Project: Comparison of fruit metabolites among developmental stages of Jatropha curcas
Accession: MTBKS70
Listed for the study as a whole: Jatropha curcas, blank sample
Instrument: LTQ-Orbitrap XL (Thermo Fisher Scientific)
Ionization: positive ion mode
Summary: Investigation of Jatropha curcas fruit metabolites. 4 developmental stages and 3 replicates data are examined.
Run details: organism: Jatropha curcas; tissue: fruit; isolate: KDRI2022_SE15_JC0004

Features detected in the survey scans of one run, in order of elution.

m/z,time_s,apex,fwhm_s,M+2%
222.988,350,1.6e5,9,-
274.936,350,1.1e5,9,-
102.128,350,9.8e4,18,-
258.145,350,9.0e4,7,-
134.047,350,6.6e4,7,-
134.047,350,6.3e4,7,-
340.889,350,6.0e4,7,-
337.994,350,5.3e4,7,-
383.931,350,5.0e4,8,-
196.961,350,4.2e4,7,-
348.870,350,4.0e4,8,-
302.969,350,3.9e4,11,-
358.921,350,3.6e4,8,-
370.850,350,3.4e4,11,-
151.097,350,3.4e4,15,-
140.011,352,3.1e5,11,-
159.042,352,2.1e5,11,-
148.074,352,1.2e5,9,-
167.022,352,1.1e5,9,-
551.352,352,1.0e5,13,-
173.998,352,9.8e4,11,-
302.933,352,9.0e4,7,-
293.146,352,7.7e4,7,-
147.080,352,7.5e4,10,-
147.071,352,7.1e4,7,-
242.912,352,6.7e4,11,-
405.010,352,6.6e4,16,-
293.027,352,5.6e4,9,-
306.040,352,5.2e4,9,-
285.014,352,4.9e4,13,-
100.988,352,4.7e4,9,-
202.951,352,4.6e4,7,-
261.030,352,4.3e4,7,-
265.014,354,2.4e5,11,-
113.000,354,1.5e5,14,-
290.064,354,1.3e5,7,-
247.058,354,9.3e4,16,-
320.006,354,8.9e4,7,-
430.957,354,7.0e4,15,-
147.082,354,6.5e4,9,-
351.069,354,5.6e4,7,-
222.967,354,4.7e4,7,-
147.071,354,4.1e4,10,-
705.185,354,3.8e4,7,-
237.061,354,3.8e4,9,-
172.072,354,3.7e4,11,-
253.092,356,3.5e5,16,-
127.039,356,3.0e5,7,-
395.059,356,2.1e5,12,-
422.975,356,1.4e5,16,-
393.001,356,1.4e5,16,-
374.129,356,1.0e5,8,-
397.075,356,6.8e4,27,-
557.112,356,6.6e4,14,-
275.124,356,6.4e4,9,-
288.129,356,6.2e4,7,-
321.058,356,5.9e4,7,-
116.053,356,3.9e4,16,-
273.119,356,3.4e4,7,-
295.024,357,3.3e5,29,-
206.102,357,2.0e5,8,-
414.046,357,1.8e5,10,-
261.145,357,1.4e5,8,-
258.118,357,8.7e4,7,-
162.076,357,7.2e4,12,-
249.001,357,7.1e4,8,-
224.085,357,6.0e4,17,-
187.060,357,5.9e4,8,-
411.054,357,5.6e4,8,-
365.048,357,5.4e4,10,-
339.092,357,3.9e4,8,-
504.041,357,3.8e4,16,-
134.081,359,3.7e5,15,-
102.055,359,2.7e5,12,-
399.090,359,1.6e5,14,-
148.063,359,1.6e5,8,-
289.103,359,1.5e5,8,-
328.124,359,1.3e5,7,-
415.067,359,1.0e5,12,-
225.016,359,9.1e4,10,-
191.066,359,8.4e4,12,-
155.011,359,6.5e4,12,-
459.111,359,6.4e4,10,-
105.104,359,6.2e4,10,-
244.093,359,5.3e4,8,-
325.102,359,4.9e4,5,-
199.237,359,4.8e4,31,-
275.053,359,4.7e4,10,-
378.161,359,4.5e4,18,-
149.058,359,4.1e4,9,-
385.134,359,4.1e4,22,-
169.050,359,3.8e4,14,-
132.066,359,3.4e4,12,-
180.087,361,2.2e5,8,-
475.088,361,1.9e5,20,-
157.050,361,1.5e5,15,-
104.110,361,1.1e5,10,-
541.198,361,1.0e5,9,-
104.104,361,6.9e4,7,-
221.113,361,6.5e4,10,-
104.113,361,5.4e4,12,-
491.083,361,5.4e4,10,-
104.111,361,5.0e4,10,-
373.134,361,4.7e4,17,-
293.063,361,4.0e4,7,-
311.019,361,4.0e4,10,-
721.262,361,3.6e4,7,-
401.087,363,2.3e5,12,-
115.039,363,2.0e5,10,-
341.108,363,1.4e5,10,-
109.029,363,1.2e5,14,-
385.171,363,9.8e4,17,-
359.119,363,6.3e4,14,-
148.065,363,6.0e4,9,-
151.060,363,5.7e4,9,-
430.041,363,5.5e4,9,-
540.613,364,3.1e5,25,-
241.128,364,1.9e5,14,-
165.076,364,1.5e5,9,-
144.066,364,1.0e5,12,-
253.128,364,9.0e4,15,-
309.082,364,7.6e4,12,-
147.065,364,7.3e4,15,-
214.092,364,6.1e4,15,-
298.073,364,5.3e4,14,-
545.945,364,4.7e4,30,-
309.129,366,2.6e5,10,-
181.071,366,1.5e5,14,-
411.090,366,1.3e5,10,-
262.104,366,1.0e5,14,-
176.103,366,6.8e4,7,-
390.161,366,5.5e4,12,-
240.108,366,4.5e4,10,-
219.048,366,4.4e4,12,-
221.042,366,3.8e4,15,-
283.139,366,3.8e4,12,-
194.048,366,3.6e4,9,-
655.151,366,3.5e4,18,-
166.053,368,3.3e5,7,-
281.123,368,2.8e5,10,-
380.108,368,2.4e5,18,-
177.076,368,2.2e5,8,-
219.171,368,2.1e5,8,-
434.187,368,2.1e5,10,-
355.124,368,1.9e5,14,-
490.177,368,1.8e5,15,-
372.119,368,1.5e5,17,-
141.055,368,1.5e5,7,-
160.061,368,1.2e5,12,-
164.092,368,1.1e5,10,-
115.087,368,1.1e5,8,-
205.071,368,9.5e4,10,-
210.097,368,9.1e4,20,-
258.119,368,7.5e4,8,-
159.065,368,6.8e4,12,-
608.240,368,6.5e4,7,-
194.102,368,4.6e4,8,-
319.079,368,3.6e4,12,-
283.086,368,3.5e4,12,-
543.133,370,3.7e5,12,-
239.076,370,3.6e5,12,-
487.166,370,2.2e5,15,-
167.034,370,2.1e5,10,-
522.203,370,2.0e5,8,-
307.103,370,1.9e5,10,-
113.023,370,1.2e5,12,-
363.069,370,1.2e5,7,-
222.097,370,1.1e5,19,-
388.094,370,9.1e4,17,-
401.129,370,8.6e4,12,-
705.186,370,8.0e4,7,-
179.129,370,7.8e4,15,-
885.250,370,7.6e4,8,-
279.119,370,7.2e4,10,-
219.032,370,6.9e4,10,-
128.042,370,6.8e4,14,-
325.130,370,6.3e4,10,-
282.119,370,5.2e4,7,-
217.071,370,4.6e4,17,-
445.114,370,4.4e4,11,-
145.046,370,3.8e4,10,-
367.064,370,3.8e4,12,-
383.116,370,3.7e4,22,-
470.140,370,3.5e4,17,-
376.145,370,3.4e4,12,-
175.108,371,2.9e5,8,-
259.081,371,2.8e5,10,-
342.140,371,2.7e5,10,-
310.113,371,1.7e5,11,-
253.071,371,1.5e5,8,-
162.113,371,1.4e5,10,-
155.034,371,1.2e5,12,-
649.219,371,1.0e5,10,-
667.230,371,1.0e5,17,-
709.199,371,8.5e4,10,-
226.129,371,6.6e4,13,-
247.081,371,5.4e4,10,-
384.150,371,5.2e4,17,-
106.086,371,5.0e4,11,-
319.102,371,4.9e4,6,-
